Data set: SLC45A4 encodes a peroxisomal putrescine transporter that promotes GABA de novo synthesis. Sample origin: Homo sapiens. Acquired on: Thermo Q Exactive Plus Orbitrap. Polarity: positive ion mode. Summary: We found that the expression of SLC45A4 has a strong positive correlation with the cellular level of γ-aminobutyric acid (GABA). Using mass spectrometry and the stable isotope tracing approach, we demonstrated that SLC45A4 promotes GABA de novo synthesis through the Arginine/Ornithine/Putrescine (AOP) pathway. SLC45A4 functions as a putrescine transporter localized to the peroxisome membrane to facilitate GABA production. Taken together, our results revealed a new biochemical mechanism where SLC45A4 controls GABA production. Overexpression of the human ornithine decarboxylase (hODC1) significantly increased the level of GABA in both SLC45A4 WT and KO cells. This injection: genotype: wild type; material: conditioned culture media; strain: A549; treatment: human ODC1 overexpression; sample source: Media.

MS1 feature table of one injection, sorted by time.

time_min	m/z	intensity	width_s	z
5.60	242.053	4.9e4	24	-
5.60	145.097	3.9e4	8	-
5.61	183.113	4.3e4	24	-
5.61	174.128	3.9e4	6	-
5.62	265.177	1.5e5	41	-
5.62	127.123	8.6e4	47	-
5.62	218.034	5.3e4	45	-
5.62	415.278	4.3e4	4	-
5.62	393.298	3.9e4	2	-
5.62	119.086	4.5e4	14	-
5.62	203.091	3.9e4	4	-
5.63	163.109	8.6e4	5	-
5.64	144.040	1.0e5	92	-
5.64	253.128	5.5e4	28	-
5.64	203.995	4.4e4	28	-
5.64	233.100	4.1e4	6	-
5.65	214.988	1.2e5	45	-
5.65	174.014	1.0e5	4	-
5.65	269.044	6.4e4	6	-
5.65	130.061	4.5e4	31	-
5.65	588.958	4.4e4	8	-
5.66	197.968	1.5e5	4	-
5.66	198.952	6.2e4	8	-
5.66	269.979	4.2e4	4	-
5.66	141.066	4.1e4	24	-
5.66	256.014	4.0e4	10	-
5.66	246.963	4.0e4	1	-
5.67	123.941	5.1e4	3	-
5.67	153.102	4.3e4	20	-
5.68	117.068	5.2e4	3	-
5.68	178.881	1.2e5	4	-
5.68	189.988	1.1e5	6	-
5.68	149.956	9.5e4	12	-
5.69	121.088	5.6e4	11	-
5.70	119.086	4.9e4	5	-
5.70	214.925	7.6e4	11	-
5.70	227.944	7.2e4	5	-
5.70	266.109	5.0e4	6	-
5.71	243.918	8.4e4	5	-
5.72	205.962	2.2e5	6	-
5.72	335.106	1.7e5	18	-
5.72	144.048	1.5e5	9	-
5.72	144.928	1.5e5	12	-
5.72	291.084	1.4e5	12	-
5.72	117.068	4.6e4	7	-
5.72	146.081	3.8e4	27	-
5.73	393.152	4.8e4	5	-
5.73	261.073	2.1e5	10	-
5.73	196.952	1.6e5	10	-
5.73	160.181	9.7e4	28	-
5.73	176.008	9.0e4	6	-
5.73	202.969	8.5e4	9	-
5.73	122.965	6.0e4	10	-
5.73	258.074	5.7e4	12	-
5.73	216.837	5.0e4	9	-
5.73	279.102	4.6e4	11	-
5.73	354.264	3.9e4	31	-
5.74	191.982	1.9e5	5	-
5.74	315.084	1.7e5	11	1
5.74	353.079	1.7e5	10	-
5.74	267.107	1.6e5	9	-
5.74	305.100	1.0e5	11	-
5.74	255.063	8.9e4	12	-
5.74	220.941	7.3e4	6	-
5.74	296.928	6.6e4	8	-
5.74	196.853	4.7e4	7	-
5.74	195.881	4.6e4	5	-
5.74	333.182	4.4e4	6	-
5.74	332.894	4.1e4	3	-
5.74	230.248	3.8e4	4	-
5.74	303.120	3.8e4	5	-
5.74	365.157	1.4e5	10	-
5.74	277.084	1.0e5	8	-
5.74	162.899	1.0e5	8	-
5.74	216.868	7.0e4	8	-
5.74	278.955	5.8e4	7	-
5.74	293.099	5.1e4	10	-
5.74	377.208	4.9e4	7	-
5.74	116.111	4.6e4	11	-
5.74	289.068	4.5e4	7	-
5.75	122.925	2.0e5	7	-
5.75	294.929	1.7e5	8	-
5.75	236.915	1.3e5	6	-
5.75	138.919	9.7e4	7	-
5.75	249.073	9.3e4	23	-
5.75	379.137	5.4e4	10	-
5.75	140.936	4.9e4	5	-
5.75	167.928	4.7e4	7	-
5.75	298.814	4.3e4	5	-
5.75	321.131	2.2e5	12	-
5.75	194.855	2.1e5	10	-
5.75	139.915	1.6e5	10	-
5.75	289.141	1.1e5	9	-
5.75	240.881	1.1e5	7	-
5.75	453.210	5.7e4	9	-
5.75	276.832	5.3e4	6	-
5.75	114.893	5.2e4	7	-
5.75	81.988	4.9e4	11	-
5.75	224.908	4.6e4	9	-
5.75	319.115	4.3e4	10	-
5.76	237.979	2.0e5	10	-
5.76	158.096	6.1e4	73	-
5.76	278.954	6.1e4	9	-
5.76	349.126	5.6e4	11	-
5.76	187.037	5.4e4	9	-
5.76	262.937	3.8e4	5	-
5.77	112.896	1.6e5	10	-
5.77	232.811	1.0e5	8	-
5.77	234.082	8.3e4	11	-
5.77	235.077	7.8e4	9	-
5.77	312.902	7.3e4	7	-
5.77	204.220	4.8e4	14	-
5.77	405.204	4.3e4	6	-
5.77	146.109	4.2e4	11	-
5.77	263.008	3.9e4	6	-
5.77	409.183	8.9e4	11	-
5.77	635.856	7.8e4	7	-
5.77	257.090	6.9e4	10	-
5.77	203.886	6.4e4	7	-
5.77	301.116	5.8e4	8	-
5.77	232.842	5.2e4	5	-
5.77	275.089	5.2e4	10	-
5.77	614.939	5.2e4	18	-
5.77	285.953	4.7e4	9	-
5.77	588.958	4.7e4	8	-
5.78	217.047	2.1e5	10	-
5.78	202.926	1.2e5	7	-
5.78	409.271	5.3e4	10	-
5.78	300.964	4.0e4	8	-
5.78	256.982	3.9e4	3	-
5.78	597.912	4.1e4	12	-
5.79	382.113	5.7e4	9	-
5.80	401.175	8.2e4	12	-
5.81	213.942	2.2e5	11	-
5.82	316.995	4.5e4	7	-
5.82	247.058	1.4e5	14	-
5.82	205.047	4.4e4	7	-
5.84	537.878	1.6e5	24	-
5.84	569.937	1.4e5	23	-
5.84	552.910	1.2e5	20	-
5.84	196.023	1.1e5	6	-
5.84	193.012	1.0e5	12	-
5.84	578.905	9.2e4	23	-
5.84	236.018	5.5e4	7	-
5.84	177.017	4.2e4	3	-
5.84	153.200	3.9e4	6	-
5.84	263.146	3.9e4	4	-
5.84	273.073	2.1e5	9	-
5.84	193.996	6.6e4	9	-
5.84	210.097	5.1e4	32	-
5.84	219.039	4.2e4	2	-
5.86	126.991	8.7e4	7	-
5.86	460.275	4.2e4	2	-
5.86	591.072	1.0e5	4	-
5.86	141.113	1.0e5	48	-
5.86	221.007	8.1e4	12	-
5.86	348.157	8.0e4	12	-
5.86	399.995	5.6e4	3	-
5.86	119.086	5.5e4	8	-
5.86	146.092	4.3e4	3	-
5.86	244.034	4.2e4	7	-
5.87	575.098	1.3e5	4	-
5.87	252.171	1.2e5	16	-
5.87	203.032	9.4e4	8	-
5.87	100.087	8.9e4	37	-
5.87	130.142	7.9e4	26	-
5.87	75.100	7.5e4	46	-
5.87	375.030	5.5e4	5	-
5.87	213.160	5.1e4	7	-
5.87	276.036	5.0e4	2	-
5.87	209.139	4.1e4	2	-
5.87	248.170	1.1e5	53	-
5.87	242.029	5.1e4	6	-
5.87	157.083	4.7e4	3	-
5.88	224.128	1.2e5	47	-
5.88	215.223	6.9e4	26	-
5.88	375.098	6.5e4	6	-
5.88	548.364	5.3e4	16	-
5.88	345.231	4.9e4	4	-
5.88	124.097	4.4e4	43	-
5.88	240.152	4.3e4	4	-
5.88	242.105	2.2e5	8	-
5.88	553.117	1.6e5	4	-
5.88	559.124	1.2e5	4	-
5.88	490.270	8.3e4	8	-
5.88	222.170	5.0e4	10	-
5.88	194.154	4.5e4	2	-
5.89	181.170	1.2e5	98	-
5.89	206.129	7.2e4	20	-
5.89	337.105	6.0e4	3	-
5.89	791.210	5.9e4	3	-
5.89	142.134	5.5e4	40	-
5.89	337.074	5.1e4	7	-
5.89	160.097	5.0e4	5	-
5.89	310.222	4.6e4	4	-
5.89	223.154	5.7e4	16	-
5.90	127.087	1.0e5	52	-
5.90	270.148	7.1e4	6	-
5.90	325.197	6.3e4	14	-
5.90	739.282	6.3e4	4	-
